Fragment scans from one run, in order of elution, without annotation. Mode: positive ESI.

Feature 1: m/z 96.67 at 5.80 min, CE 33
# dominant (> 50 %)
95.91
# major (15–50 %)
96.98

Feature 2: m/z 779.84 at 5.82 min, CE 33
# dominant (> 50 %)
497.51, 523.49, 719.61
# major (15–50 %)
498.53, 720.64
# minor (4–15 %)
524.47, 595.53, 596.69, 721.71

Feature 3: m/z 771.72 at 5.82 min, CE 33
# dominant (> 50 %)
493.54
# major (15–50 %)
494.60, 519.48
# minor (4–15 %)
520.49
# trace (≤ 4 %)
491.52

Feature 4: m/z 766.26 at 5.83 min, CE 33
# dominant (> 50 %)
587.52
# major (15–50 %)
569.72
# minor (4–15 %)
335.35, 482.53, 731.59
# trace (≤ 4 %)
309.30, 495.69

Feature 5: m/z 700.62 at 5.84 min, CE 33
# dominant (> 50 %)
683.39
# minor (4–15 %)
357.29, 429.45, 682.79
# trace (≤ 4 %)
681.41

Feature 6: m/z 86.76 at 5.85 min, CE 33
# dominant (> 50 %)
86.80
# trace (≤ 4 %)
54.91, 68.96

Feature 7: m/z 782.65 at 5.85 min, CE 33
# dominant (> 50 %)
497.42, 498.51, 523.57, 524.38
# major (15–50 %)
499.59, 721.04, 721.77
# minor (4–15 %)
491.63, 502.60, 509.47, 520.49, 521.49, 525.43, 537.59, 587.56, 601.43, 697.38, 734.98, 745.65, 747.74, 763.55, 764.85, 765.83
# trace (≤ 4 %)
309.27, 389.36, 463.59, 467.62, 481.60, 507.47, 575.60, 597.64, 598.95, 612.18, 736.12, 746.88, 748.71

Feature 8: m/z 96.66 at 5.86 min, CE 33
# dominant (> 50 %)
95.77
# major (15–50 %)
96.89

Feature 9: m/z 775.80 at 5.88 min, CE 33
# dominant (> 50 %)
495.47
# major (15–50 %)
493.52, 496.50, 521.48
# minor (4–15 %)
494.70, 522.46, 523.50

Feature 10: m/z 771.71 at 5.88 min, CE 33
# dominant (> 50 %)
491.47, 493.54
# major (15–50 %)
492.51, 494.57, 519.49, 521.54
# minor (4–15 %)
520.50, 522.66, 573.67, 591.74
# trace (≤ 4 %)
337.49, 574.70, 592.66

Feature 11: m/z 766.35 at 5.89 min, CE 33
# dominant (> 50 %)
587.58
# minor (4–15 %)
463.38, 495.58, 569.62, 731.67
# trace (≤ 4 %)
309.33, 335.46, 337.37, 482.70, 521.73, 577.82

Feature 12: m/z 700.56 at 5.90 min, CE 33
# dominant (> 50 %)
683.60
# major (15–50 %)
682.88
# minor (4–15 %)
357.26, 429.33

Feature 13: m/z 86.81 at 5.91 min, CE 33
# dominant (> 50 %)
86.87

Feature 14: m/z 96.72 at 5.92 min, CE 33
# dominant (> 50 %)
95.90
# minor (4–15 %)
97.05

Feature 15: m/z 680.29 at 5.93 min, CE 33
# dominant (> 50 %)
663.58
# major (15–50 %)
662.92
# minor (4–15 %)
491.46, 505.58, 661.36
# trace (≤ 4 %)
338.33, 492.78, 545.32, 607.01, 647.82, 648.86

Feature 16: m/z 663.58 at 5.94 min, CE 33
# dominant (> 50 %)
551.43, 607.44
# minor (4–15 %)
495.38, 608.46
# trace (≤ 4 %)
552.44

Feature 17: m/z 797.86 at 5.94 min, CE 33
# dominant (> 50 %)
519.48
# major (15–50 %)
520.48
# minor (4–15 %)
779.32
# trace (≤ 4 %)
617.71

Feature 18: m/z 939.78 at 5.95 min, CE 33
# dominant (> 50 %)
659.51, 683.59
# major (15–50 %)
660.57, 684.64
# minor (4–15 %)
497.59, 521.54, 777.80, 778.77
# trace (≤ 4 %)
405.43, 685.60

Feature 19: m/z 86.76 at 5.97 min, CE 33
# dominant (> 50 %)
86.83
# trace (≤ 4 %)
54.93

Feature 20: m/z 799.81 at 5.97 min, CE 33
# dominant (> 50 %)
519.49, 520.43
# major (15–50 %)
521.45

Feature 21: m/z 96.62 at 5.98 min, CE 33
# dominant (> 50 %)
96.87
# trace (≤ 4 %)
68.91

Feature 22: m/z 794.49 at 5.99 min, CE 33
# dominant (> 50 %)
613.73, 614.66
# minor (4–15 %)
335.45, 336.46, 337.48, 595.61, 596.64, 757.68, 758.70
# trace (≤ 4 %)
333.44, 503.42

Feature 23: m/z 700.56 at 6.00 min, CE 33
# dominant (> 50 %)
683.55
# major (15–50 %)
357.38, 429.28
# minor (4–15 %)
375.16, 430.41, 681.44, 682.86
# trace (≤ 4 %)
411.48, 413.60, 588.89, 604.82

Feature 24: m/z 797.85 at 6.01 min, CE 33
# dominant (> 50 %)
519.45
# major (15–50 %)
520.46

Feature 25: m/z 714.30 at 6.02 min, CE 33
# dominant (> 50 %)
696.65
# major (15–50 %)
534.54
# minor (4–15 %)
516.68, 645.52, 695.92
# trace (≤ 4 %)
441.64, 552.45, 567.77, 659.69, 667.32, 677.89, 681.70, 683.61

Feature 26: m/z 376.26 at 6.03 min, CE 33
# dominant (> 50 %)
359.23
# trace (≤ 4 %)
341.45

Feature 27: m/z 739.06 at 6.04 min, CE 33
# dominant (> 50 %)
482.53, 483.55
# major (15–50 %)
484.61, 557.64, 575.66, 719.69
# minor (4–15 %)
321.37, 449.54, 450.46, 465.50, 493.63, 510.61, 511.59, 556.86, 558.66, 574.63, 576.76, 720.81
# trace (≤ 4 %)
320.36, 464.50, 485.59, 492.71, 512.42, 617.66, 721.75

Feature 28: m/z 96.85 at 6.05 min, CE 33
# dominant (> 50 %)
95.90
# major (15–50 %)
96.90

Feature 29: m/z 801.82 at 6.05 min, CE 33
# dominant (> 50 %)
521.48
# major (15–50 %)
522.47

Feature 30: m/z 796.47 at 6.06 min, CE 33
# dominant (> 50 %)
519.51
# major (15–50 %)
617.62
# minor (4–15 %)
599.67
# trace (≤ 4 %)
337.53

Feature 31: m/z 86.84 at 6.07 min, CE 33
# dominant (> 50 %)
86.90
# minor (4–15 %)
86.01

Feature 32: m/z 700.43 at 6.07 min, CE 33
# dominant (> 50 %)
429.34, 683.47
# major (15–50 %)
357.42
# minor (4–15 %)
269.28, 375.14, 430.47, 447.45, 680.64, 681.40, 682.34
# trace (≤ 4 %)
253.03, 358.37, 385.60, 459.31, 551.69, 631.73, 662.87, 678.61

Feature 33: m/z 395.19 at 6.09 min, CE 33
# dominant (> 50 %)
152.88
# major (15–50 %)
265.11
# minor (4–15 %)
264.32

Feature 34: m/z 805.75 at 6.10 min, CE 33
# dominant (> 50 %)
520.60, 521.60, 522.52, 523.55, 524.53, 525.53
# major (15–50 %)
519.62, 526.46
# minor (4–15 %)
497.54, 527.65, 547.62, 605.71, 619.89, 736.77, 758.72, 787.68
# trace (≤ 4 %)
548.68, 549.64, 550.58, 759.83, 772.67, 773.66, 786.63

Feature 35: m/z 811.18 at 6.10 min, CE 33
# dominant (> 50 %)
417.44

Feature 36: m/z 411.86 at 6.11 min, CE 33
# dominant (> 50 %)
216.95, 301.22, 380.14, 393.27
# major (15–50 %)
147.09, 182.39, 213.35, 224.43, 234.68, 311.38, 319.36, 348.82, 350.26, 351.40, 352.40, 355.19, 355.82, 366.53, 369.53, 379.26, 382.12, 383.32, 384.26, 392.66, 410.13
# minor (4–15 %)
153.21, 206.06, 252.99, 278.45, 299.55, 312.46, 365.39, 370.34, 376.06, 396.25, 397.67

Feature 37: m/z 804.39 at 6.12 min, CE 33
# dominant (> 50 %)
519.49, 520.52, 524.54
# major (15–50 %)
521.53, 523.59
# minor (4–15 %)
522.64, 525.58
# trace (≤ 4 %)
606.65

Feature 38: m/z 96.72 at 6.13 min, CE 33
# dominant (> 50 %)
96.98
# trace (≤ 4 %)
78.91

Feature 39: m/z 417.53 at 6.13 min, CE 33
# dominant (> 50 %)
305.30
# minor (4–15 %)
136.86, 286.16, 306.34, 336.00, 351.38, 372.27, 395.28, 399.39
# trace (≤ 4 %)
247.43, 263.42, 333.46, 381.21, 383.20, 386.57, 389.57

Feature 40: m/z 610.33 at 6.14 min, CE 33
# dominant (> 50 %)
355.09
# major (15–50 %)
313.42
# minor (4–15 %)
267.04, 281.07, 284.94, 337.43, 356.17, 575.68
# trace (≤ 4 %)
221.07, 269.08, 298.82, 371.07, 415.22, 593.62

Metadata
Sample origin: Nicotiana tabacum
Sample: material: leaf; method: LC-MS positive ion mode, Thermo LTQ; strain: White Burley
Study: M-CMV infected Nicotiana tabacum
